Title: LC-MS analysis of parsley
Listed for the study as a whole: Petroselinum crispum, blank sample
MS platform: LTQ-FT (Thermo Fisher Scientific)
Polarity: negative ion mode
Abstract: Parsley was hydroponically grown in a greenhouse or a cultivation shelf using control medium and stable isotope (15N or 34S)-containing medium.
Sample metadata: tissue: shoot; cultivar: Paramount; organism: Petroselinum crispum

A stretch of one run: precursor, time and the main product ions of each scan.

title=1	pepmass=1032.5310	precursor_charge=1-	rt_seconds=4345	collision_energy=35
1. [289.999]=5
2. [306.946]=3
3. [308.056]=100
4. [458.506]=3
5. [587.354]=11
6. [703.500]=32
7. [704.724]=18
8. [903.190]=5
9. [907.994]=3
10. [972.273]=4
11. [974.623]=10
12. [987.956]=5
13. [1016.407]=17

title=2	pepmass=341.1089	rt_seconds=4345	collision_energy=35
1. [112.972]=14
2. [115.001]=5
3. [119.019]=12
4. [142.952]=14
5. [160.927]=10
6. [179.035]=100
7. [182.950]=8
8. [184.963]=5
9. [255.262]=6
10. [294.800]=10
11. [297.041]=12
12. [309.127]=5
13. [322.779]=30
14. [325.364]=40

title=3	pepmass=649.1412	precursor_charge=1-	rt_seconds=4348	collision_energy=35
1. [272.177]=4
2. [441.963]=2
3. [457.370]=2
4. [492.955]=3
5. [518.405]=3
6. [535.410]=2
7. [580.577]=1
8. [589.259]=7
9. [592.868]=1
10. [605.278]=100
11. [607.500]=2
12. [613.049]=2
13. [630.706]=1
14. [631.346]=4

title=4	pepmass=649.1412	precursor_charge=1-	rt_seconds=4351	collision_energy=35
1. [225.029]=1
2. [265.283]=3
3. [272.103]=4
4. [305.104]=1
5. [339.723]=2
6. [473.214]=2
7. [558.400]=2
8. [565.187]=2
9. [581.212]=2
10. [603.055]=5
11. [605.294]=100
12. [606.838]=2
13. [628.481]=4
14. [630.706]=3

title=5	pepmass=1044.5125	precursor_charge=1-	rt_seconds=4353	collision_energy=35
1. [306.274]=22
2. [308.173]=100
3. [309.337]=7
4. [530.082]=11
5. [709.228]=7
6. [720.474]=7
7. [796.699]=9
8. [875.246]=24
9. [926.542]=6
10. [958.680]=26
11. [964.568]=6
12. [982.379]=26
13. [985.315]=5
14. [1026.429]=87

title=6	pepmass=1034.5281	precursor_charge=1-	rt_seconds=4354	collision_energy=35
1. [305.906]=9
2. [308.213]=100
3. [563.493]=11
4. [615.895]=5
5. [703.750]=56
6. [725.256]=4
7. [746.623]=17
8. [795.146]=5
9. [856.696]=11
10. [968.680]=7
11. [974.332]=16
12. [988.632]=12
13. [990.340]=18
14. [1015.987]=28

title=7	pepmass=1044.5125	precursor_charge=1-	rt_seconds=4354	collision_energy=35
1. [308.241]=100
2. [445.095]=9
3. [598.117]=10
4. [635.358]=12
5. [702.473]=12
6. [905.092]=24
7. [924.812]=8
8. [933.297]=7
9. [969.473]=8
10. [980.565]=51
11. [983.770]=23
12. [1001.177]=28
13. [1025.457]=8
14. [1027.274]=75

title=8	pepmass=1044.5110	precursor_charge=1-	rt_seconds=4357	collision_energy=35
1. [308.013]=100
2. [309.268]=60
3. [414.129]=15
4. [481.044]=27
5. [714.902]=67
6. [803.766]=39
7. [869.489]=45
8. [952.320]=20
9. [980.811]=77
10. [995.046]=18
11. [1000.389]=14
12. [1009.438]=19
13. [1026.102]=21
14. [1027.670]=48

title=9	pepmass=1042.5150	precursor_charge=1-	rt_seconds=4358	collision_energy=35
1. [306.076]=100
2. [444.227]=10
3. [459.176]=19
4. [741.442]=6
5. [842.697]=8
6. [869.881]=13
7. [900.760]=18
8. [906.227]=10
9. [957.977]=10
10. [966.191]=19
11. [980.293]=30
12. [982.472]=8
13. [1014.447]=8

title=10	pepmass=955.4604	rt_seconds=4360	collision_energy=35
1. [325.218]=6
2. [544.358]=7
3. [564.300]=5
4. [651.301]=5
5. [824.412]=62
6. [849.718]=4
7. [850.503]=12
8. [851.231]=4
9. [868.272]=76
10. [893.425]=4
11. [894.528]=9
12. [911.407]=100
13. [919.497]=5
14. [937.376]=27

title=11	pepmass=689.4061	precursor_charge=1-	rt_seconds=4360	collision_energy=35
1. [263.181]=16
2. [581.129]=100
3. [585.644]=14
4. [605.071]=73
5. [613.174]=21
6. [641.227]=16
7. [642.953]=60
8. [643.566]=44
9. [645.327]=33
10. [652.523]=17
11. [666.176]=16
12. [671.251]=38
13. [671.915]=34
14. [674.885]=14

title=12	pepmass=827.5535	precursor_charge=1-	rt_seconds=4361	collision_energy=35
1. [491.600]=3
2. [499.444]=3
3. [575.054]=3
4. [582.592]=9
5. [677.178]=4
6. [731.702]=3
7. [758.992]=11
8. [762.937]=3
9. [765.187]=8
10. [765.852]=5
11. [766.704]=16
12. [767.479]=100
13. [769.383]=3
14. [792.397]=6

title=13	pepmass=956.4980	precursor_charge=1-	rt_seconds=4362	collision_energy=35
1. [310.198]=14
2. [327.216]=35
3. [353.281]=6
4. [545.289]=14
5. [563.309]=6
6. [589.429]=7
7. [676.564]=6
8. [825.495]=27
9. [851.363]=53
10. [869.484]=100
11. [895.397]=11
12. [912.502]=48
13. [937.866]=8
14. [938.494]=71

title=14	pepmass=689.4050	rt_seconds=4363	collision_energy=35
1. [415.233]=14
2. [430.913]=19
3. [442.080]=15
4. [579.650]=32
5. [581.109]=100
6. [605.153]=32
7. [613.217]=16
8. [643.259]=95
9. [645.431]=29
10. [654.496]=22
11. [656.904]=24
12. [662.464]=25
13. [670.118]=17
14. [671.434]=36

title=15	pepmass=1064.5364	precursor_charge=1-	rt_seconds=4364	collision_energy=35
1. [308.079]=100
2. [376.095]=33
3. [701.357]=14
4. [702.189]=15
5. [731.856]=19
6. [755.703]=15
7. [791.472]=10
8. [984.602]=24
9. [1002.449]=85
10. [1017.839]=24
11. [1021.121]=13
12. [1028.395]=50
13. [1045.350]=27
14. [1046.240]=57

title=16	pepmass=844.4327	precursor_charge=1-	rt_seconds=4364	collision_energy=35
1. [253.120]=16
2. [264.278]=13
3. [282.112]=7
4. [358.272]=10
5. [376.313]=13
6. [518.477]=14
7. [526.323]=10
8. [594.403]=20
9. [612.340]=100
10. [758.410]=23
11. [760.859]=8
12. [776.463]=55
13. [780.034]=9
14. [826.648]=8

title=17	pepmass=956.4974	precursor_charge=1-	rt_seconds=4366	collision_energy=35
1. [309.098]=8
2. [310.268]=7
3. [327.261]=41
4. [353.067]=6
5. [545.333]=13
6. [563.384]=9
7. [694.323]=10
8. [808.452]=5
9. [825.503]=23
10. [851.454]=62
11. [869.345]=100
12. [894.853]=5
13. [912.379]=46
14. [938.448]=79

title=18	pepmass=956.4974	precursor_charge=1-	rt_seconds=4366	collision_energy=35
1. [327.172]=42
2. [328.319]=7
3. [563.054]=7
4. [564.167]=6
5. [608.115]=8
6. [677.366]=6
7. [826.361]=22
8. [836.633]=9
9. [852.368]=72
10. [869.571]=15
11. [870.463]=100
12. [896.536]=12
13. [913.294]=43
14. [939.384]=98

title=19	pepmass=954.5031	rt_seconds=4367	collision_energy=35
1. [308.255]=7
2. [325.241]=42
3. [543.372]=10
4. [544.407]=6
5. [561.434]=10
6. [569.412]=4
7. [692.478]=5
8. [823.512]=24
9. [835.375]=4
10. [849.498]=54
11. [867.391]=100
12. [893.509]=11
13. [910.539]=31
14. [936.427]=77

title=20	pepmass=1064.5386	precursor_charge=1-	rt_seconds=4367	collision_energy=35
1. [308.141]=97
2. [358.168]=5
3. [935.379]=13
4. [966.156]=11
5. [977.336]=12
6. [1002.196]=40
7. [1010.705]=6
8. [1013.893]=13
9. [1017.924]=14
10. [1020.089]=10
11. [1027.855]=14
12. [1028.524]=12
13. [1044.634]=6
14. [1046.406]=100

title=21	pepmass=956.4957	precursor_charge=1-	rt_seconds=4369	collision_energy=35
1. [327.236]=34
2. [328.227]=7
3. [545.521]=14
4. [546.340]=9
5. [563.198]=9
6. [826.259]=17
7. [851.307]=7
8. [852.490]=49
9. [869.348]=10
10. [870.429]=100
11. [896.588]=5
12. [913.494]=34
13. [938.746]=8
14. [939.359]=56

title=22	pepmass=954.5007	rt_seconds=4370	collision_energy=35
1. [291.315]=6
2. [325.273]=23
3. [351.242]=9
4. [451.250]=7
5. [526.373]=5
6. [543.386]=16
7. [561.163]=8
8. [674.411]=5
9. [823.387]=24
10. [849.370]=51
11. [867.426]=100
12. [893.574]=10
13. [910.499]=28
14. [936.436]=78

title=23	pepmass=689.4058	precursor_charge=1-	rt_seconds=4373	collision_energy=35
1. [326.203]=17
2. [336.179]=35
3. [353.120]=29
4. [418.318]=35
5. [470.309]=18
6. [510.248]=17
7. [519.351]=17
8. [582.123]=22
9. [624.299]=19
10. [643.395]=53
11. [644.881]=23
12. [646.116]=100
13. [654.176]=25
14. [671.505]=59

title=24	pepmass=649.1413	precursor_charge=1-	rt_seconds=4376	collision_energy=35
1. [288.158]=5
2. [413.137]=6
3. [480.175]=5
4. [526.043]=7
5. [555.083]=10
6. [571.919]=5
7. [587.696]=7
8. [592.415]=5
9. [604.362]=60
10. [605.573]=21
11. [606.401]=100
12. [614.086]=5
13. [631.181]=14
14. [632.328]=41

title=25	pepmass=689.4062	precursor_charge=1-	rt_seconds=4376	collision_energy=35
1. [255.252]=41
2. [348.237]=30
3. [574.675]=34
4. [582.029]=87
5. [598.374]=31
6. [602.166]=64
7. [630.955]=29
8. [636.509]=100
9. [643.950]=49
10. [644.592]=76
11. [646.318]=39
12. [654.549]=49
13. [670.059]=48
14. [672.552]=50

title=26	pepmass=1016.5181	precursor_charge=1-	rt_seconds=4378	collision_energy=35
1. [306.214]=8
2. [308.211]=100
3. [478.136]=9
4. [487.956]=5
5. [685.702]=5
6. [800.862]=12
7. [806.325]=7
8. [872.401]=5
9. [885.682]=5
10. [887.403]=5
11. [954.007]=11
12. [984.649]=13
13. [998.322]=36
14. [999.517]=7

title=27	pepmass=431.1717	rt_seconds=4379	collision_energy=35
1. [168.935]=10
2. [177.791]=3
3. [231.085]=9
4. [269.108]=100
5. [281.111]=6
6. [311.209]=9
7. [349.007]=3
8. [385.127]=22
9. [387.140]=6
10. [392.449]=4
11. [403.336]=6
12. [412.296]=8
13. [413.202]=14
14. [416.149]=4

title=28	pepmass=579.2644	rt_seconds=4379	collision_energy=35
1. [166.969]=27
2. [208.953]=15
3. [225.102]=19
4. [227.093]=90
5. [256.254]=16
6. [277.189]=16
7. [301.194]=100
8. [343.156]=16
9. [397.286]=15
10. [429.102]=11
11. [445.184]=25
12. [533.287]=22
13. [534.724]=28
14. [560.519]=21

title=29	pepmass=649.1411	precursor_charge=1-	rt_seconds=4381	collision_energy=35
1. [214.078]=1
2. [270.233]=2
3. [322.072]=2
4. [532.091]=2
5. [545.029]=1
6. [555.695]=1
7. [563.220]=1
8. [603.591]=2
9. [605.132]=100
10. [605.820]=1
11. [612.144]=8
12. [616.334]=2
13. [630.289]=3
14. [631.391]=6

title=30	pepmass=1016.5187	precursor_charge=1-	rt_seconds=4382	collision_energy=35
1. [306.336]=5
2. [308.105]=100
3. [544.266]=3
4. [595.818]=3
5. [683.703]=12
6. [927.193]=4
7. [929.506]=7
8. [938.590]=15
9. [954.539]=45
10. [956.231]=15
11. [972.071]=5
12. [973.061]=4
13. [980.582]=10
14. [998.343]=64
